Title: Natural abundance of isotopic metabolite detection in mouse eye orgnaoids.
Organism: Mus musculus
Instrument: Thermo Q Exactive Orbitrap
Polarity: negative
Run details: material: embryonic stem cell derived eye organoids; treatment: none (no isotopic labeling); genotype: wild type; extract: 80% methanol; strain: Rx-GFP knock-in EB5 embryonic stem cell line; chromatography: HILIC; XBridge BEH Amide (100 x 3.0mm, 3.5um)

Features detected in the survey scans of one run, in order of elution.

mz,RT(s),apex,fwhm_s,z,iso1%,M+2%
422.0538,664,1.0e5,21,-,-,-
144.0244,664,1.0e5,36,-,-,-
537.0157,664,8.3e4,15,-,-,-
209.9995,664,6.7e4,21,-,-,-
132.0761,664,4.8e4,13,-,-,-
797.0471,666,6.0e5,19,1,27,-
89.0476,666,5.4e5,26,-,-,-
716.0460,666,3.7e5,19,-,-,-
672.9726,666,3.1e5,23,-,-,-
739.0030,666,2.5e5,19,1,23,-
770.9526,666,1.1e5,23,-,-,-
166.0622,666,1.1e5,36,-,-,-
140.9923,666,1.1e5,42,-,-,-
356.0242,666,1.0e5,18,-,-,-
591.0247,666,8.5e4,23,-,-,-
123.0562,666,8.1e4,28,-,-,-
141.0045,667,2.0e5,26,-,-,-
305.0046,667,1.9e5,28,-,-,-
141.0308,667,1.6e5,31,-,-,-
895.0253,667,1.1e5,23,-,-,-
137.0360,667,7.8e4,15,-,-,-
140.9823,667,7.6e4,24,-,-,-
141.1066,667,6.0e4,24,-,-,-
95.0258,667,6.0e4,8,-,-,-
141.0352,669,3.2e5,32,-,-,-
365.0322,669,3.1e5,70,1,25,-
141.0025,669,1.8e5,39,-,-,-
142.0870,669,7.7e4,23,-,-,-
61.2273,669,6.8e4,26,-,-,-
96.7594,669,5.0e4,15,-,-,-
323.0287,670,1.6e5,18,-,-,-
202.0155,670,1.2e5,74,-,-,-
346.0192,670,8.8e4,24,-,-,-
304.8815,670,6.6e4,23,-,-,-
110.0360,670,5.4e4,13,-,-,-
141.1929,672,5.8e5,23,-,-,-
790.9461,672,2.9e5,21,1,24,-
486.9466,672,1.3e5,18,-,-,-
269.0877,672,1.1e5,24,-,-,-
284.0301,672,1.0e5,62,-,-,-
303.0831,672,7.8e4,8,-,-,-
872.9497,674,1.2e5,18,-,-,-
651.9644,674,1.1e5,13,-,-,-
382.9222,674,9.5e4,18,-,-,-
112.0537,674,8.7e4,19,-,-,-
268.9323,674,6.3e4,13,-,-,-
140.9865,674,5.4e4,15,-,-,-
708.9418,675,3.5e5,19,1,24,-
404.9441,675,1.6e5,16,-,-,-
118.9419,675,1.4e5,16,-,-,-
642.9106,675,1.3e5,19,-,-,-
806.9191,675,7.6e4,13,-,-,-
96.8599,675,7.5e4,13,-,-,-
141.3695,675,4.5e4,13,-,-,-
506.8824,677,6.5e5,13,-,-,-
588.8866,677,4.7e5,13,-,-,-
260.9659,677,3.7e5,16,-,-,-
774.9725,677,3.6e5,19,-,-,-
230.9555,677,3.3e5,13,-,-,-
92.9287,677,2.8e5,6,-,-,-
97.9603,677,2.7e5,13,-,-,-
194.9369,677,2.2e5,16,-,-,-
402.8049,677,2.2e5,10,-,-,-
686.8670,677,2.0e5,13,-,-,-
566.8121,677,2.0e5,8,-,-,-
262.8689,677,1.9e5,11,-,-,-
130.0821,677,1.9e5,18,-,-,-
484.8077,677,1.9e5,10,-,-,-
194.9274,677,1.8e5,11,-,-,-
396.8995,677,1.8e5,13,-,-,-
768.8714,677,1.7e5,13,-,-,-
856.9766,677,1.5e5,21,-,-,-
240.8870,677,1.5e5,10,-,-,-
380.8228,677,1.3e5,10,-,-,-
834.8988,677,1.2e5,8,-,-,-
201.9443,677,1.2e5,13,-,-,-
344.8724,677,1.1e5,10,-,-,-
420.9178,677,1.1e5,10,-,-,-
136.0516,677,1.1e5,31,-,-,-
582.7854,677,1.1e5,6,-,-,-
274.0113,677,1.0e5,13,-,-,-
426.8752,677,9.7e4,10,-,-,-
114.0578,677,9.2e4,37,-,-,-
502.9199,677,7.7e4,15,-,-,-
558.9688,677,6.4e4,11,-,-,-
442.8505,677,5.2e4,8,-,-,-
544.9305,678,6.9e5,19,1,14,-
208.9736,678,5.8e5,13,-,-,-
626.9373,678,4.7e5,19,1,18,-
276.8471,678,4.6e5,11,-,-,-
140.9704,678,4.3e5,8,-,-,-
358.8505,678,4.0e5,13,-,-,-
440.8533,678,3.6e5,13,-,-,-
522.8560,678,3.3e5,11,-,-,-
98.9653,678,3.0e5,15,-,-,-
670.8909,678,2.8e5,13,-,-,-
604.8602,678,2.4e5,13,-,-,-
312.9587,678,2.4e5,15,-,-,-
96.9573,678,2.3e5,10,-,-,-
752.8979,678,2.2e5,15,-,-,-
96.9864,678,1.6e5,11,-,-,-
254.8651,678,1.6e5,13,-,-,-
850.8755,678,1.6e5,10,-,-,-
478.9021,678,1.6e5,18,-,-,-
146.9831,678,1.6e5,34,-,-,-
560.9066,678,1.5e5,18,-,-,-
659.9512,678,1.3e5,11,-,-,-
314.8959,678,1.3e5,18,-,-,-
394.9620,678,1.3e5,18,-,-,-
276.9402,678,1.1e5,18,-,-,-
724.9162,678,1.1e5,18,-,-,-
568.9505,678,1.0e5,11,-,-,-
218.9052,678,1.0e5,6,-,-,-
500.7816,678,1.0e5,8,-,-,-
186.9295,678,8.4e4,13,-,-,-
618.9505,678,7.8e4,11,-,-,-
211.9837,678,7.7e4,6,-,-,-
258.9033,678,7.5e4,16,-,-,-
538.8296,678,7.2e4,8,-,-,-
396.7967,678,7.1e4,10,-,-,-
149.0648,678,6.7e4,11,-,-,-
732.9595,678,5.4e4,18,-,-,-
692.9680,680,5.1e5,21,-,-,-
96.9643,680,2.6e5,13,-,-,-
322.9407,680,1.2e5,19,-,-,-
476.9647,680,1.0e5,13,-,-,-
569.9600,680,9.3e4,8,-,-,-
328.9321,680,8.0e4,13,-,-,-
290.9770,680,5.3e4,10,-,-,-
300.9194,682,1.4e5,18,-,-,-
176.9007,682,9.7e4,16,-,-,-
650.9555,682,8.7e4,19,-,-,-
116.0627,683,1.4e5,26,-,-,-
744.1074,683,1.1e5,18,-,-,-
641.9678,683,6.2e4,19,-,-,-
89.0018,685,4.1e5,13,-,-,-
89.0440,685,2.7e5,63,-,-,-
89.0345,685,1.5e5,31,-,-,-
142.9958,685,1.1e5,28,-,-,-
775.9749,685,8.9e4,18,-,-,-
662.1037,687,2.4e5,16,-,-,-
565.0487,687,2.2e5,16,-,-,-
669.0343,687,1.4e5,10,-,-,-
130.1264,687,1.3e5,15,-,-,-
130.2434,687,1.0e5,63,-,-,-
121.0408,687,8.9e4,37,-,-,-
141.0462,687,7.2e4,21,-,-,-
118.0759,687,7.0e4,115,-,-,-
177.1250,687,6.9e4,29,-,-,-
129.9312,687,6.6e4,19,-,-,-
211.0589,687,5.8e4,28,-,-,-
333.0593,688,3.7e5,16,-,-,-
682.9720,688,1.1e5,26,-,-,-
129.0384,688,8.1e4,50,-,-,-
228.1183,688,7.9e4,31,-,-,-
140.9731,690,7.1e5,16,-,-,-
587.0304,690,1.7e5,18,-,-,-
199.0779,690,7.4e4,45,-,-,-
227.0650,690,6.0e4,18,-,-,-
117.0687,690,4.9e4,13,-,-,-
146.0456,691,4.2e5,26,-,-,-
130.0507,691,1.8e5,13,-,-,-
213.0938,691,1.2e5,105,-,-,-
526.9882,691,1.1e5,16,-,-,-
410.0615,691,1.0e5,18,-,-,-
116.0457,691,7.6e4,58,-,-,-
166.0622,691,7.5e4,13,-,-,-
350.0434,691,5.6e4,18,-,-,-
99.0463,691,5.6e4,8,-,-,-
110.0246,691,5.0e4,13,-,-,-
318.0683,693,2.6e5,45,-,-,-
376.0968,693,1.4e5,105,-,-,-
131.0845,693,1.3e5,39,-,-,-
132.0941,693,8.8e4,32,-,-,-
300.0489,693,6.5e4,20,-,-,-
500.9769,695,4.5e5,70,-,-,-
181.0716,695,1.5e5,31,-,-,-
142.0509,695,1.4e5,24,-,-,-
176.0442,695,9.4e4,41,-,-,-
844.9720,695,9.4e4,21,-,-,-
432.0460,695,6.9e4,16,-,-,-
141.0359,696,3.8e5,31,-,-,-
116.0627,696,2.1e5,15,-,-,-
141.0306,696,1.8e5,27,-,-,-
116.0758,696,1.2e5,58,-,-,-
189.0517,696,1.0e5,13,-,-,-
422.0538,696,1.0e5,37,-,-,-
145.0793,696,8.8e4,32,-,-,-
564.0790,696,8.1e4,23,-,-,-
140.9847,696,8.0e4,27,-,-,-
364.9791,696,7.6e4,15,-,-,-
545.0123,696,6.8e4,16,-,-,-
223.3704,696,6.7e4,39,-,-,-
130.1039,696,6.5e4,19,-,-,-
264.1006,696,6.4e4,21,-,-,-
204.0480,696,6.1e4,6,-,-,-
89.0278,698,6.9e5,16,-,-,-
128.0046,698,5.9e5,179,-,-,-
130.0921,698,2.3e5,58,-,-,-
130.0821,698,1.9e5,24,-,-,-
305.0403,698,1.7e5,39,-,-,-
136.0517,698,1.2e5,49,-,-,-
336.0370,698,1.1e5,47,-,-,-
250.0308,698,7.3e4,26,-,-,-
113.0487,698,6.3e4,10,-,-,-
118.0297,698,6.1e4,29,-,-,-
78.9593,698,5.1e4,13,-,-,-
200.9730,698,4.5e4,19,-,-,-
378.9557,698,4.5e4,23,-,-,-
82.0034,700,2.0e5,53,-,-,-
90.0476,700,1.7e5,24,-,-,-
172.0980,700,1.0e5,61,-,-,-
463.0098,700,6.1e4,23,-,-,-
74.0248,701,7.8e5,41,-,-,-
141.0255,701,6.5e5,13,-,-,-
89.0471,701,4.4e5,16,-,-,-
185.0763,701,1.5e5,8,-,-,-
116.0674,701,1.1e5,24,-,-,-
282.0567,701,6.3e4,19,-,-,-
540.9697,701,6.1e4,15,-,-,-
281.1074,701,5.3e4,15,-,-,-
209.9995,703,6.9e4,53,-,-,-
234.0983,703,5.2e4,13,-,-,-
89.0019,704,3.8e5,13,-,-,-
107.0456,704,1.1e5,40,-,-,-
282.9753,704,7.2e4,57,-,-,-
95.0258,704,6.4e4,45,-,-,-
130.0507,706,2.0e5,15,-,-,-
597.0171,706,8.5e4,41,-,-,-
141.0460,706,6.4e4,11,-,-,-
180.0666,708,4.6e5,24,-,-,-
130.0826,708,1.8e5,29,-,-,-
89.0343,708,1.3e5,26,-,-,-
254.0338,708,1.3e5,19,-,-,-
591.9714,708,7.8e4,103,-,-,-
262.0696,708,6.0e4,23,-,-,-
664.9856,709,5.7e5,107,-,-,-
582.9813,709,5.3e5,86,-,-,-
442.9926,709,5.1e5,95,-,-,-
813.0205,709,5.0e5,103,1,25,-
322.9946,709,3.2e5,65,-,-,-
569.0075,709,2.7e5,79,-,-,-
209.0043,709,2.7e5,158,-,-,-
128.0718,709,2.3e5,10,-,-,-
688.9488,709,1.7e5,50,-,-,-
116.0625,709,1.4e5,6,-,-,-
198.9755,709,1.4e5,65,-,-,-
223.0369,709,1.1e5,23,-,-,-
445.0528,709,8.1e4,11,-,-,-
366.0341,709,6.8e4,26,-,-,-
228.0641,709,6.0e4,29,-,-,-
63.0030,709,5.6e4,29,-,-,-
141.0367,711,2.9e5,29,3,22,-
852.9573,711,1.6e5,32,-,-,-
895.0248,711,1.3e5,81,-,-,-
584.9798,711,9.8e4,19,-,-,-
97.0275,711,8.7e4,26,-,-,-
390.0343,711,6.5e4,19,-,-,-
92.0587,711,5.7e4,41,-,-,-
149.0648,711,5.6e4,13,-,-,-
619.0220,711,5.6e4,19,-,-,-
877.9858,711,5.3e4,11,-,-,-
89.0278,712,7.1e5,16,1,11,-
140.9734,712,7.1e5,11,-,-,-
89.0030,712,3.1e5,11,-,-,-
770.9532,712,1.6e5,70,-,-,-
131.0447,712,1.2e5,37,-,-,-
130.1283,712,1.1e5,11,-,-,-
198.1500,712,9.4e4,133,-,-,-
598.9552,712,8.4e4,40,-,-,-
706.4923,712,7.6e4,23,-,-,-
420.9722,712,7.6e4,16,-,-,-
130.0697,712,5.5e4,19,-,-,-
404.9976,714,3.0e5,86,-,-,-
178.9726,714,2.6e5,55,-,-,-
280.9784,714,2.0e5,74,-,-,-
90.0475,714,1.5e5,8,-,-,-
157.1231,714,9.7e4,13,-,-,-
117.0686,714,9.7e4,10,-,-,-
122.0329,714,8.4e4,42,-,-,-
101.0614,714,8.0e4,53,-,-,-
799.0519,714,7.2e4,11,-,-,-
388.9842,714,5.9e4,26,-,-,-
121.0318,714,5.3e4,16,-,-,-
127.9965,716,7.8e5,189,-,-,-
148.0614,716,6.3e5,715,-,-,-
74.0248,716,5.9e5,47,-,-,-
89.0475,716,4.5e5,10,-,-,-
96.9704,716,3.9e5,61,-,-,-
196.0590,716,3.8e5,189,-,-,-
130.0923,716,2.4e5,81,-,-,-
116.0625,716,1.6e5,6,-,-,-
336.2231,716,1.3e5,32,-,-,-
281.1634,716,1.2e5,44,-,-,-
223.1091,716,1.2e5,78,-,-,-
130.1271,716,1.2e5,124,-,-,-
210.0076,716,1.1e5,86,-,-,-
468.9940,716,8.8e4,13,-,-,-
228.1182,716,7.8e4,29,-,-,-
554.0427,716,7.7e4,15,-,-,-
177.1249,716,7.6e4,34,-,-,-
157.0120,716,7.2e4,36,-,-,-
756.9820,716,6.3e4,18,-,-,-
123.0562,716,6.2e4,42,-,-,-
282.9575,717,1.5e5,36,-,-,-
141.0021,717,1.4e5,24,-,-,-
253.2170,717,8.2e4,57,-,-,-
443.9955,717,7.5e4,16,-,-,-
472.0379,717,6.2e4,24,-,-,-
635.9946,717,6.2e4,18,-,-,-
524.9950,719,3.5e5,91,-,-,-
140.9967,719,2.3e5,8,-,-,-
260.9757,719,9.8e4,60,-,-,-
502.9754,719,9.8e4,37,-,-,-
126.0562,719,9.4e4,26,-,-,-
448.0373,719,7.8e4,36,-,-,-
674.9788,719,7.8e4,23,-,-,-
376.9640,719,7.0e4,42,-,-,-
564.0788,719,6.4e4,23,-,-,-
583.9845,721,1.1e5,87,-,-,-
742.9976,721,6.1e4,21,-,-,-
78.9593,721,5.5e4,16,-,-,-
140.9982,722,3.9e5,8,-,-,-
606.9419,722,1.2e5,49,-,-,-
420.0473,722,9.4e4,149,-,-,-
247.0573,722,8.9e4,10,-,-,-
815.0223,722,8.5e4,53,-,-,-
347.0209,722,7.7e4,10,-,-,-
62.0213,722,4.4e4,15,-,-,-
305.0088,724,1.6e5,11,-,-,-
837.9871,724,1.1e5,24,-,-,-
264.1005,724,7.4e4,21,-,-,-
858.0177,724,7.2e4,32,-,-,-
850.0344,724,6.4e4,11,-,-,-
132.0941,724,6.4e4,28,-,-,-
233.0866,724,4.9e4,8,-,-,-
116.0627,725,1.7e5,18,-,-,-
148.0799,725,1.2e5,94,-,-,-
140.6665,725,1.1e5,188,-,-,-
141.1928,727,7.0e5,15,-,-,-
89.0276,727,6.7e5,24,1,11,-
141.0635,727,5.7e5,6,-,-,-
141.0349,727,3.6e5,11,-,-,-
89.1131,727,3.1e5,13,-,-,-
89.0343,727,1.4e5,16,-,-,-
132.0667,727,7.2e4,16,-,-,-
140.8398,729,5.1e5,79,-,-,-
130.0823,729,1.8e5,57,-,-,-
824.9999,729,9.7e4,29,-,-,-
143.0346,729,6.8e4,15,-,-,-
583.4831,729,4.8e4,13,-,-,-
118.9694,730,4.8e5,99,-,-,-
294.0935,730,2.4e5,186,-,-,-
624.4865,730,7.7e4,15,-,-,-
157.0117,730,6.0e4,19,-,-,-
129.9313,730,4.7e4,10,-,-,-
89.0476,732,4.2e5,19,-,-,-
92.9287,732,1.9e5,10,-,-,-
223.1107,732,1.0e5,13,-,-,-
83.0253,732,9.4e4,78,-,-,-
123.0563,732,8.6e4,10,-,-,-
121.0507,732,7.0e4,44,-,-,-
877.9840,732,6.0e4,13,-,-,-
590.9684,734,5.6e5,100,-,-,-
650.0150,734,3.3e5,108,-,-,-
426.9615,734,1.7e5,89,-,-,-
733.0177,734,1.6e5,79,-,-,-
814.0234,734,1.4e5,60,-,-,-
444.9857,734,1.3e5,42,-,-,-
673.9778,734,1.2e5,55,-,-,-
712.9668,734,1.0e5,84,-,-,-
666.9850,734,9.5e4,40,-,-,-
280.0429,734,7.7e4,16,-,-,-
645.0185,734,7.4e4,26,-,-,-
725.9562,734,7.3e4,28,-,-,-
141.0492,734,6.9e4,76,-,-,-
89.0028,735,3.5e5,11,-,-,-
124.0015,735,2.8e5,178,-,-,-
755.9827,735,1.7e5,50,-,-,-
364.9614,735,1.1e5,61,-,-,-
222.9322,735,9.5e4,11,-,-,-
89.0161,735,8.2e4,10,-,-,-
357.0154,735,8.1e4,78,-,-,-
237.1082,735,7.1e4,28,-,-,-
597.0168,735,6.7e4,31,-,-,-
141.0632,737,7.2e5,7,-,-,-
302.0250,737,7.1e4,13,-,-,-
368.9772,737,5.6e4,15,-,-,-
129.0771,737,5.3e4,24,-,-,-
97.0416,737,5.3e4,23,-,-,-
130.0508,738,2.1e5,39,-,-,-
90.0476,738,1.7e5,26,-,-,-
116.0625,738,1.6e5,10,-,-,-
636.4665,738,6.8e4,18,-,-,-
97.0274,738,5.0e4,13,-,-,-
89.0278,740,5.3e5,23,-,-,-
360.9896,740,4.7e5,92,-,-,-
275.0121,740,9.5e4,34,-,-,-
602.9769,740,8.9e4,11,-,-,-
304.8786,740,8.2e4,76,-,-,-
